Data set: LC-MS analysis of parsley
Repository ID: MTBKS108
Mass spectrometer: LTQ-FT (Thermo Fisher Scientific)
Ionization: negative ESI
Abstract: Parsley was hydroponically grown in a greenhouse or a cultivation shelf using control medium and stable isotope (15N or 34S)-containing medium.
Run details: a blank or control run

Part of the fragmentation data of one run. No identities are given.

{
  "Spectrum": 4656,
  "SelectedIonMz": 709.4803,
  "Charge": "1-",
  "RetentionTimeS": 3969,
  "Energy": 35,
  "mz_values": [280.323,292.858,379.185,425.314,429.153,447.442,448.228,459.197,466.310,488.098,490.402,573.939,593.431,594.241,626.045,648.212,655.066,664.206,674.652,690.115,691.012,691.630],
  "intensity_values": [100,29,24,17,38,89,63,31,28,23,50,32,28,18,24,31,25,32,20,25,18,18]
}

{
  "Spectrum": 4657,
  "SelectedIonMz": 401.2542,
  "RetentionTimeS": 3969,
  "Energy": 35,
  "mz_values": [153.185,157.094,218.252,229.108,283.288,293.324,301.135,317.144,321.237,329.207,341.306,342.939,355.405,357.107,361.419,364.117,365.198,366.193,369.336,374.183,383.257,384.091],
  "intensity_values": [5,4,3,9,5,10,9,3,3,100,30,6,36,35,5,5,12,4,3,6,90,6]
}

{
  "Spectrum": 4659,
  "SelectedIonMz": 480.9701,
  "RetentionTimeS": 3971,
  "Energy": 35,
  "mz_values": [168.964,184.129,194.927,225.073,230.865,269.822,281.043,330.944,385.219,391.770,393.164,393.903,394.951,412.867,431.254,435.106,437.037,444.064,445.388,461.216,462.834,463.567],
  "intensity_values": [15,9,8,15,7,16,100,23,7,19,47,11,10,12,18,34,15,37,13,14,51,28]
}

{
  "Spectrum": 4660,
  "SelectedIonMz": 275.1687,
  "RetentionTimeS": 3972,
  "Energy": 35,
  "mz_values": [230.953,257.220,259.139],
  "intensity_values": [3,100,3]
}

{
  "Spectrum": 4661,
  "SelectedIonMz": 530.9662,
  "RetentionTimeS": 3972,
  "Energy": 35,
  "mz_values": [181.143,199.103,257.122,268.940,280.893,283.146,331.139,381.096,403.362,431.414,434.274,454.171,463.258,469.277,484.397,485.263,486.335,495.045,511.165,512.418,513.213,520.554],
  "intensity_values": [31,25,17,40,71,30,64,38,17,47,68,18,41,26,17,41,50,30,48,100,67,52]
}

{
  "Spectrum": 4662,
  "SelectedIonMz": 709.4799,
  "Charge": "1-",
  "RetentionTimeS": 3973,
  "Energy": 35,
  "mz_values": [243.226,279.321,280.291,448.424,464.476,542.081,578.078,597.148,622.182,627.203,645.996,648.040,650.285,663.947,664.865,666.214,667.611,672.182,678.389,685.482,691.298,692.180],
  "intensity_values": [3,100,88,10,5,4,5,11,3,3,4,3,6,4,11,2,7,7,30,6,17,26]
}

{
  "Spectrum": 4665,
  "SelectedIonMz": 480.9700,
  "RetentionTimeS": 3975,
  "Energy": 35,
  "mz_values": [168.887,219.088,245.062,281.137,291.164,331.102,333.098,344.738,357.208,384.966,411.883,424.315,434.258,435.160,436.305,437.190,441.168,442.405,445.467,449.461,462.475,463.426],
  "intensity_values": [31,15,17,79,9,100,6,7,41,18,9,8,38,36,15,12,23,7,49,21,11,26]
}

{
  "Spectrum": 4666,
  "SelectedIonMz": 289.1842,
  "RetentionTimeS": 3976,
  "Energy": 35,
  "mz_values": [271.167],
  "intensity_values": [100]
}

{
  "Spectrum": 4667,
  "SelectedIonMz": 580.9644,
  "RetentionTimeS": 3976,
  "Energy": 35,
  "mz_values": [221.757,330.846,339.922,340.930,381.172,435.128,448.005,461.363,484.469,489.269,491.701,493.426,534.557,535.427,536.202,536.898,544.586,548.387,558.345,560.091,560.948,563.221],
  "intensity_values": [23,61,38,32,55,20,24,24,30,23,18,27,56,30,40,100,25,17,77,33,28,45]
}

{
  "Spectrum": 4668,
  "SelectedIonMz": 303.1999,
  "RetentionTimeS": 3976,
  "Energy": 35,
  "mz_values": [259.161,285.228,287.256],
  "intensity_values": [4,100,2]
}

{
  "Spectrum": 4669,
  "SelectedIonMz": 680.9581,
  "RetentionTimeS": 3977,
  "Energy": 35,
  "mz_values": [275.078,331.076,349.860,379.277,413.664,424.908,435.336,480.907,531.285,549.570,551.237,570.588,582.445,599.427,605.305,607.052,634.466,635.325,638.144,651.925,657.532,663.212],
  "intensity_values": [28,27,67,41,38,51,34,77,25,28,90,49,25,58,34,69,63,100,82,80,39,52]
}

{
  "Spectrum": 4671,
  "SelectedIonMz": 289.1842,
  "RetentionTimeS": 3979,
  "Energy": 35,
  "mz_values": [271.291,273.221],
  "intensity_values": [100,5]
}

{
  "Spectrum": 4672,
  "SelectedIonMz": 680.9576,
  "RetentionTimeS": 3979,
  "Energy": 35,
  "mz_values": [281.100,302.895,319.237,338.847,344.200,367.220,431.364,481.090,522.243,546.533,577.455,596.810,598.159,614.961,619.142,634.424,635.164,637.334,639.839,644.713,662.363,663.408],
  "intensity_values": [39,50,34,17,14,14,27,29,13,22,28,31,13,14,12,100,27,93,13,24,34,13]
}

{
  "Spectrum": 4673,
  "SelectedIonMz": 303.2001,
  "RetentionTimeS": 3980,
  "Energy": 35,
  "mz_values": [285.316,287.205],
  "intensity_values": [100,3]
}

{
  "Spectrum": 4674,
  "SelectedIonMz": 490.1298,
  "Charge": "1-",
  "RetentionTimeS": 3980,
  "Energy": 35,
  "mz_values": [211.268,259.124,355.982,417.421,433.275,445.340,446.316,448.283,454.255,456.115,461.256,471.437,473.318,474.499],
  "intensity_values": [2,2,2,2,3,100,36,3,51,89,6,2,9,9]
}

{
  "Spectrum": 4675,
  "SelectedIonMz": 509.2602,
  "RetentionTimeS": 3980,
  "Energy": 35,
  "mz_values": [280.820,309.066,367.326,395.259,411.265,421.280,429.365,434.186,441.424,443.106,446.196,462.828,463.776,464.944,465.564,466.370,473.230,479.049,480.092,491.262,491.864,500.255],
  "intensity_values": [27,12,8,18,21,19,16,16,39,53,19,37,21,21,34,8,12,18,12,100,21,38]
}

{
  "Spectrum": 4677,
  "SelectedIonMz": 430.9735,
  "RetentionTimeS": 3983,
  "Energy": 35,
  "mz_values": [163.081,169.092,187.081,245.285,271.258,280.978,287.351,303.302,359.363,363.186,368.699,370.245,371.363,374.878,385.087,386.371,387.309,394.115,395.056,397.393,412.409,413.414],
  "intensity_values": [20,52,38,16,16,100,18,13,16,15,15,50,15,21,64,30,41,18,29,28,74,26]
}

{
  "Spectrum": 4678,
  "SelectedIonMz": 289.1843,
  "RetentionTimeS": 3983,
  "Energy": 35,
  "mz_values": [271.289],
  "intensity_values": [100]
}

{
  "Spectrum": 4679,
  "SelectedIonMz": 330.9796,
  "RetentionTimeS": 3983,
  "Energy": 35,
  "mz_values": [138.831,148.813,172.169,233.238,234.872,253.242,268.975,285.021,287.064,295.213,312.316,313.347],
  "intensity_values": [3,3,3,3,9,2,2,8,5,9,13,100]
}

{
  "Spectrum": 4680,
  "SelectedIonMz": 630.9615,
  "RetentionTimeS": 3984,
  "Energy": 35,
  "mz_values": [285.174,315.215,318.875,331.275,332.334,341.036,380.864,441.361,459.934,467.273,516.412,530.200,548.909,556.744,570.205,584.833,587.327,589.030,609.442,612.604,613.277,621.358],
  "intensity_values": [17,16,18,9,35,9,100,17,34,14,9,17,11,16,23,27,9,36,48,13,45,25]
}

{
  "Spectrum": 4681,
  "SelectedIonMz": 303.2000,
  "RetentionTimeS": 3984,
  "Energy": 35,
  "mz_values": [285.228,287.251],
  "intensity_values": [100,2]
}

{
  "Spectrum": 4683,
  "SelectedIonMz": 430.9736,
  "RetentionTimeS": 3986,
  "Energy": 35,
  "mz_values": [135.029,168.945,210.871,231.050,269.017,281.160,355.389,357.326,362.837,384.859,385.466,386.380,390.904,392.162,393.962,395.454,401.054,411.182,412.388,413.087,414.165,415.458],
  "intensity_values": [19,21,22,41,25,50,31,20,24,51,62,58,26,22,100,69,22,19,98,60,24,36]
}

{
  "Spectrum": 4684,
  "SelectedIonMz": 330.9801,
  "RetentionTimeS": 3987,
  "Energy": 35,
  "mz_values": [169.049,171.191,180.965,202.134,212.195,234.929,269.088,271.177,284.956,286.689,288.190,295.208,312.667,313.389,314.939],
  "intensity_values": [2,4,2,3,3,11,4,4,7,12,2,12,35,100,2]
}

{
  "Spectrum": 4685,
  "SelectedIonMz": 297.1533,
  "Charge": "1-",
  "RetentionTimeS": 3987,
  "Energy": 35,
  "mz_values": [153.112,177.170,179.067,182.954,183.975,197.857,209.217,212.960,235.119,237.296,239.012,249.076,251.008,253.106,256.854,267.261,279.076,281.152],
  "intensity_values": [2,2,3,100,13,6,3,3,11,3,3,7,3,28,2,3,27,11]
}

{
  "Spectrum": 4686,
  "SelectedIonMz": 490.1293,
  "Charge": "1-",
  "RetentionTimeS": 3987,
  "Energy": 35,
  "mz_values": [200.948,232.071,292.936,306.383,318.104,343.100,359.300,366.354,445.227,446.297,447.386,448.310,450.316,454.267,456.075,473.695,474.368],
  "intensity_values": [5,3,4,3,3,2,4,3,48,59,3,4,4,49,100,14,8]
}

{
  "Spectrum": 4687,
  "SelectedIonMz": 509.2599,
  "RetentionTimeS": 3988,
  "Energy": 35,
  "mz_values": [271.105,281.982,351.178,382.280,411.365,413.137,421.245,422.782,425.091,434.076,446.002,447.394,451.327,460.524,463.134,464.892,472.122,481.729,490.142,491.391,492.146,500.816],
  "intensity_values": [20,26,31,17,18,21,23,20,50,32,27,26,18,18,100,49,25,24,19,85,19,28]
}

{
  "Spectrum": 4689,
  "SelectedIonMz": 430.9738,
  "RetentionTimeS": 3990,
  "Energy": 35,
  "mz_values": [135.152,169.039,186.931,201.117,219.172,230.943,241.258,259.219,280.993,283.300,340.252,343.369,357.820,370.108,373.136,384.276,385.910,387.476,394.322,412.282,413.107,414.494],
  "intensity_values": [10,41,11,10,14,10,11,11,49,26,12,35,15,15,14,15,33,12,25,80,100,17]
}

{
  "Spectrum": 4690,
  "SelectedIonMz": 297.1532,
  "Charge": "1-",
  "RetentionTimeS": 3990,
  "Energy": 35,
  "mz_values": [163.190,170.025,183.019,183.986,197.045,211.083,212.164,235.054,237.161,239.237,249.306,253.229,279.076,281.185],
  "intensity_values": [2,4,100,12,11,3,6,4,3,2,2,15,14,5]
}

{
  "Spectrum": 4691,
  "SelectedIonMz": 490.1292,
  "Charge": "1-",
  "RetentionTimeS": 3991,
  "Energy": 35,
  "mz_values": [283.100,396.268,443.493,444.281,445.057,446.063,452.258,453.483,454.305,469.470,470.252,472.355,473.049,473.731,481.585],
  "intensity_values": [4,2,7,12,4,4,2,4,100,2,2,3,2,2,3]
}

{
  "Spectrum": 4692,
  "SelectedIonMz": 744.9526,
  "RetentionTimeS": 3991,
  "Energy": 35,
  "mz_values": [277.197,279.351,280.299,414.341,466.432,489.484,506.526,507.474,508.251,508.942,601.978,640.823,659.680,680.979,697.733,700.144,701.016,712.290,723.195,724.958,725.923,735.375],
  "intensity_values": [5,13,4,5,4,4,4,44,99,4,5,4,9,100,4,7,11,4,3,7,7,3]
}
